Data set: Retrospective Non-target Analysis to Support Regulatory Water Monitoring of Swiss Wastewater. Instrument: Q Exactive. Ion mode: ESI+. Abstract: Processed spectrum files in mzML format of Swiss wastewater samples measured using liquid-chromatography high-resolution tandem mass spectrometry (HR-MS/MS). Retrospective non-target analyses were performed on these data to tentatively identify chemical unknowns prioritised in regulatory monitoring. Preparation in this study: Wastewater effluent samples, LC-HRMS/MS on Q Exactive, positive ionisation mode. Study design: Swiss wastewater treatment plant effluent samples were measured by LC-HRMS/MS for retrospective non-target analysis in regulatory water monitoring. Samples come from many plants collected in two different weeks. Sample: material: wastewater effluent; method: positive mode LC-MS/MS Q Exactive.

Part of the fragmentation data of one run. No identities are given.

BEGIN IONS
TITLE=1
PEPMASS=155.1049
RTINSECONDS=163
58.9537 11
78.9559 11
80.9480 13
84.9599 7
86.9559 8
86.9641 4
90.9798 19
94.9297 9
94.9746 4
96.9221 12
96.9281 31
96.9576 13
104.0196 5
108.9905 100
123.0059 6
127.0010 53
132.0146 7
141.0166 4
END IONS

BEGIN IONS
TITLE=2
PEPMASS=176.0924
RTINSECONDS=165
84.9600 64
90.9770 22
102.9707 10
107.9672 100
125.9866 5
130.0173 5
143.9972 4
176.0923 14
END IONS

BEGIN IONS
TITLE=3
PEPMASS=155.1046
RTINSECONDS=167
58.9537 12
78.9558 7
80.9481 14
84.9599 9
86.9561 10
86.9642 8
90.9798 19
94.9299 6
96.9220 10
96.9280 20
96.9576 13
108.9905 100
123.0061 7
126.0778 46
127.0011 56
132.0141 7
141.0167 4
155.1045 4
END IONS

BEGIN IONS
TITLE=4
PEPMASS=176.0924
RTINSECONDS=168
84.9600 100
90.9770 24
102.9707 14
107.9672 82
120.9809 4
125.9866 8
130.0170 9
143.9975 6
176.0923 57
END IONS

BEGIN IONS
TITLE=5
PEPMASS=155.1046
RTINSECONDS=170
58.9538 13
78.9558 4
80.9482 19
84.9600 9
86.9560 9
86.9641 6
90.9798 18
96.9220 12
96.9280 14
96.9576 16
108.9905 100
109.1013 4
123.0063 6
126.0778 75
127.0011 54
132.0148 5
155.1044 6
END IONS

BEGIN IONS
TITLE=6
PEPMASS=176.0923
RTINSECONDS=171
84.9600 78
90.9769 16
102.9706 13
107.9672 53
125.9864 6
130.0172 6
143.9973 6
176.0923 100
END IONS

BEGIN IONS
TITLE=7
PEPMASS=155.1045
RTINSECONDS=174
58.9537 7
60.0560 4
80.9482 14
84.9601 7
86.9561 7
86.9641 5
90.9799 10
96.9221 6
96.9282 6
96.9576 13
108.9905 58
109.1014 4
126.0778 100
127.0011 32
155.1047 9
END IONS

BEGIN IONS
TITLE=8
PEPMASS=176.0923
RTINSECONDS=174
84.9599 78
90.9767 12
102.9706 15
107.9671 46
120.9809 3
125.9867 6
130.0172 4
143.9973 4
176.0923 100
END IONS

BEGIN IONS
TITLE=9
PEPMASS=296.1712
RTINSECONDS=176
80.9481 100
82.9449 5
84.9601 8
96.9220 18
107.9672 29
112.8962 13
267.9286 6
296.1712 6
END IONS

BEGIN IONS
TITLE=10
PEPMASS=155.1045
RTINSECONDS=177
58.9537 5
60.0559 6
80.9481 15
84.9600 6
86.9561 7
86.9641 4
90.9798 7
96.9576 14
108.9905 40
109.1016 4
126.0778 100
127.0011 21
155.1045 9
END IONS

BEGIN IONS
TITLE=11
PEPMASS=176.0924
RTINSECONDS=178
58.0655 3
84.9599 71
90.9770 8
102.9707 9
107.9671 27
120.9815 4
125.9867 5
130.0171 4
143.9972 6
176.0922 100
END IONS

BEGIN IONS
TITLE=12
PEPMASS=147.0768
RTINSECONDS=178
62.9819 9
68.9826 11
73.0612 8
78.9558 57
84.9600 34
86.9928 38
87.0098 18
87.9936 10
92.9498 13
101.0607 10
101.9503 16
104.0196 10
105.0036 83
105.0206 48
106.0042 14
114.9239 100
115.0053 21
119.0195 64
119.0298 16
119.9610 15
128.9542 11
129.0209 33
132.9345 25
132.9662 18
132.9986 24
133.0158 82
133.0349 40
147.0807 44
END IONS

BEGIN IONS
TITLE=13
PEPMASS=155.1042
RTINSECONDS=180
60.0560 8
80.9480 16
84.9597 5
86.9560 7
86.9641 6
90.9797 5
95.0858 4
96.9575 16
108.9905 32
109.1015 7
126.0778 100
127.0011 20
155.1047 9
END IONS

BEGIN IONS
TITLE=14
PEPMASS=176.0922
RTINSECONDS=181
58.0655 3
84.9600 51
90.9768 4
102.9707 7
107.9670 13
120.9807 2
125.9864 4
130.0171 4
143.9971 3
158.0808 2
161.9621 2
176.0923 100
END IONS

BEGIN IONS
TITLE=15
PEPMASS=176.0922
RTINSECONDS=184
58.0654 3
84.9600 59
102.9707 8
107.9669 7
120.9808 3
125.9868 5
130.0176 3
130.0866 3
143.9969 4
158.0813 3
161.9624 3
176.0923 100
END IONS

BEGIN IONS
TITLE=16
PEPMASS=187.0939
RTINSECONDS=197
60.0560 29
72.0559 100
85.0398 5
115.0617 12
128.0458 20
187.0935 6
END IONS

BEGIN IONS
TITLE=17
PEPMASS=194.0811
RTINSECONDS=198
58.0655 28
107.0495 5
126.0779 12
135.0445 100
194.0814 26
END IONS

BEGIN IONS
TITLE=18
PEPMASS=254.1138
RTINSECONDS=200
84.9600 61
98.9847 88
124.0398 52
182.0526 73
208.0973 100
217.9523 97
235.9615 78
236.0925 96
239.9337 78
END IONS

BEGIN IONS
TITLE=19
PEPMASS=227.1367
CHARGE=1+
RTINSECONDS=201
126.0778 100
138.0778 26
167.1044 4
198.1104 25
END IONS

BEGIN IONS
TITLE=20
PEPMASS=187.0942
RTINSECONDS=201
72.0558 9
114.0778 100
115.0746 48
115.0812 95
126.0777 4
127.0814 8
END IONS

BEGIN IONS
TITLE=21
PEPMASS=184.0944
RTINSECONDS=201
84.0811 6
84.9600 100
102.9705 15
112.0621 26
126.0777 4
156.0334 5
174.0446 5
END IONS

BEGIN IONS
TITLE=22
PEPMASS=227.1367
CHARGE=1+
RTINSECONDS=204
126.0778 100
138.0778 58
167.1044 10
198.1104 50
227.1369 5
END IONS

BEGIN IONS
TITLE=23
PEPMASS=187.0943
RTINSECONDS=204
72.0559 8
114.0778 39
115.0746 19
115.0812 37
126.0779 51
127.0750 21
127.0814 100
END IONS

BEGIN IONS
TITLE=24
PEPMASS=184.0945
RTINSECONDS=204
72.0558 18
84.9600 100
102.9705 20
112.0622 12
120.9815 6
124.0621 13
156.0339 5
166.0497 5
174.0438 6
184.0975 12
END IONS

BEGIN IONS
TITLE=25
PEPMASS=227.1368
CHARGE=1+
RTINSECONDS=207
114.0777 17
126.0778 100
138.0778 17
169.0836 5
198.1103 19
227.1370 5
END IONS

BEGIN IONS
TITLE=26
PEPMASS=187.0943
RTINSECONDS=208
72.0559 15
114.0778 54
115.0746 26
115.0813 53
126.0779 49
127.0748 23
127.0814 100
158.9283 8
176.9389 10
END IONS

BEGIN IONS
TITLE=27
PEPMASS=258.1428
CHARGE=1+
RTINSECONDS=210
114.0778 100
126.0779 11
186.1104 14
END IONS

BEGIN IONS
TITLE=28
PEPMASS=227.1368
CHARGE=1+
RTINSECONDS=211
114.0779 25
126.0779 100
138.0779 4
169.0838 8
198.1105 11
227.1371 6
END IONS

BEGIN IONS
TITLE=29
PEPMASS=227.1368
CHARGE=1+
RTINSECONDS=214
114.0778 20
126.0779 100
138.0778 6
169.0837 6
198.1104 11
227.1371 5
END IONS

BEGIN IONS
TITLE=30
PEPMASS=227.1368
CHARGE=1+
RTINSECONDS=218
114.0778 16
126.0778 100
138.0778 7
169.0837 5
198.1104 11
END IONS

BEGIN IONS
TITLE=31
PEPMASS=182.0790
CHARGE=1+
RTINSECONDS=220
84.9599 27
102.9705 6
126.0778 15
127.0856 30
153.0887 100
154.0965 76
159.0755 5
166.0865 5
END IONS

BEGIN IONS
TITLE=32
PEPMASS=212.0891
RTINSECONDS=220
92.0264 58
94.0235 19
114.0778 10
126.0779 13
128.0033 9
130.0004 9
140.0572 100
183.0631 17
212.0903 29
END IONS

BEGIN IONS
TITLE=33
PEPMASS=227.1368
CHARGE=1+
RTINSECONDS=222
114.0778 15
126.0778 100
138.0778 8
169.0837 5
198.1105 11
227.1370 4
END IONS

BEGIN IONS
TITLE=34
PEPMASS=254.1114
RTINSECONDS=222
72.0559 8
114.0778 52
126.0778 100
END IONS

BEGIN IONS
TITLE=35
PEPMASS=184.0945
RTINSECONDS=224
84.9600 25
102.9706 5
126.0779 17
127.0856 32
153.0888 100
154.0966 77
159.0756 6
166.0867 4
184.0947 4
END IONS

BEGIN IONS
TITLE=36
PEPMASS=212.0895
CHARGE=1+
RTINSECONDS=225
92.0264 8
114.0778 24
126.0778 13
140.0571 100
183.0630 19
212.0896 25
END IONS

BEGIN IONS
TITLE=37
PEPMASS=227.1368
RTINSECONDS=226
114.0778 13
126.0779 100
138.0778 7
198.1104 10
227.1377 5
END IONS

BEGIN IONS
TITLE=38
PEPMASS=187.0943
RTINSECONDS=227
72.0559 100
114.0777 11
115.0623 4
115.0745 5
115.0813 11
126.0778 6
127.0820 14
158.9283 7
176.9387 9
187.0944 13
END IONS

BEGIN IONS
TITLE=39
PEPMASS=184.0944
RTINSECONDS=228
84.9600 60
102.9707 11
120.9810 4
125.0237 4
126.0779 18
127.0858 32
138.0550 7
153.0888 100
154.0966 79
156.0337 4
156.0661 4
159.0757 5
166.0502 10
166.0862 9
184.0948 9
END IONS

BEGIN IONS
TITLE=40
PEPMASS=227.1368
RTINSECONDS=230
114.0778 12
126.0779 100
138.0779 8
198.1105 11
END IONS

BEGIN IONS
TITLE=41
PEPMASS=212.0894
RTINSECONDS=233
72.0559 8
92.0264 47
94.0235 16
98.0354 5
114.0778 16
126.0777 16
127.0820 4
128.0033 8
130.0004 8
139.0730 13
140.0571 100
151.0733 4
168.0995 10
169.1043 33
180.1001 6
183.0629 20
195.0825 6
212.0901 30
END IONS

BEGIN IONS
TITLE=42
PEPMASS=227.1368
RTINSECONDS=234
114.0777 11
126.0778 100
138.0779 9
198.1105 11
END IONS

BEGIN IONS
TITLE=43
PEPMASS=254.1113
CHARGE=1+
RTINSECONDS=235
72.0558 5
114.0777 18
115.0811 8
126.0778 100
153.0524 32
182.0791 32
END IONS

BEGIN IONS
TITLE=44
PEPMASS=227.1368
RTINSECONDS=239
114.0778 12
126.0779 100
138.0780 8
169.0836 4
198.1103 12
227.1386 5
END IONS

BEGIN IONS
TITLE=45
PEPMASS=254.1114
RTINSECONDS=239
72.0558 7
114.0778 100
115.0746 22
115.0813 41
126.0778 76
140.0570 17
141.0619 15
153.0524 50
182.0791 50
END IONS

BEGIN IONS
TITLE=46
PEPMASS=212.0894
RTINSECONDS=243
72.0558 7
82.9450 4
92.0265 100
94.0235 34
114.0779 20
126.0779 27
127.0810 5
128.0033 16
130.0003 18
139.0729 15
140.0571 83
150.0553 4
168.0999 7
169.1047 26
180.0998 43
183.0633 21
194.0819 7
195.0823 6
212.0911 28
END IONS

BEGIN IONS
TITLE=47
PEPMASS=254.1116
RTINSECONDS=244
72.0559 8
98.9845 5
104.1070 4
114.0778 100
115.0744 19
115.0811 50
126.0779 70
139.0728 6
140.0569 19
141.0608 12
153.0522 25
182.0789 23
194.0809 5
236.0915 7
END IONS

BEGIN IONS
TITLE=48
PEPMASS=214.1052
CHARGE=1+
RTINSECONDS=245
126.0778 100
141.0008 12
169.0837 72
END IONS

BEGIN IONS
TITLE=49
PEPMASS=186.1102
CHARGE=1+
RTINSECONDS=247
72.0558 29
109.9586 7
114.0778 99
115.0617 9
126.0778 100
186.1112 12
END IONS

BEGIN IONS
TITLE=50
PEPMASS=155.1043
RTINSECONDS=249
113.0907 5
126.0778 100
138.0867 38
END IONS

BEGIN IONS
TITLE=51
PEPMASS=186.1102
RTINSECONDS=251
72.0558 26
92.0266 4
94.0235 4
109.9586 9
114.0778 100
115.0618 10
126.0778 84
186.1113 13
END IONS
